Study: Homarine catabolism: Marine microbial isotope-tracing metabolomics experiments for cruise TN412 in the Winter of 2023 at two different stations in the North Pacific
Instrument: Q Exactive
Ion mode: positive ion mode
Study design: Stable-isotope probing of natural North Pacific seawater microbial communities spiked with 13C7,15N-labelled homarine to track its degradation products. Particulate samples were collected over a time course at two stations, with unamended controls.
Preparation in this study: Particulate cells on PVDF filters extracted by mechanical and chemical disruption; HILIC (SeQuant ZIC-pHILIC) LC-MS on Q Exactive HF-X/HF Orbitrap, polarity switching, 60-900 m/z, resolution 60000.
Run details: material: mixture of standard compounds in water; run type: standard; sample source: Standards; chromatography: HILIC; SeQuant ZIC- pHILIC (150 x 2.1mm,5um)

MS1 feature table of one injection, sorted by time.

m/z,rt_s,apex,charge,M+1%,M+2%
313.090,511,6.5e4,-,-,-
91.042,511,3.6e4,-,-,-
428.275,511,3.4e4,-,-,-
338.112,511,3.2e4,-,-,-
97.077,511,2.9e4,-,-,-
260.013,511,2.8e4,-,-,-
173.129,511,2.3e4,-,-,-
336.165,511,1.3e5,-,-,-
118.123,511,3.9e4,-,-,-
279.058,511,3.9e4,-,-,-
165.114,511,3.3e4,-,-,-
109.102,511,3.1e4,-,-,-
87.056,511,3.1e4,-,-,-
112.051,511,2.8e4,-,-,-
112.025,511,2.6e4,-,-,-
85.077,512,1.1e5,-,-,-
291.108,512,4.0e4,-,-,-
198.124,512,3.1e4,-,-,-
101.071,512,2.7e4,-,-,-
173.081,513,3.3e4,-,-,-
122.097,515,2.8e4,-,-,-
142.123,515,2.2e4,-,-,-
94.066,516,9.1e4,-,-,-
233.112,516,3.6e4,-,-,-
153.139,516,2.9e4,-,-,-
310.311,516,2.8e4,-,-,-
97.065,516,2.5e4,-,-,-
128.070,516,2.5e4,-,-,-
109.076,516,2.4e4,-,-,-
383.400,517,6.2e4,-,-,-
222.113,517,2.8e4,-,-,-
97.040,517,2.6e4,-,-,-
206.028,518,2.5e4,-,-,-
143.040,518,2.4e4,-,-,-
187.144,519,3.2e4,-,-,-
365.208,519,3.0e4,-,-,-
492.324,519,2.8e4,-,-,-
219.047,519,2.5e4,-,-,-
95.019,520,3.3e4,-,-,-
167.154,520,2.9e4,-,-,-
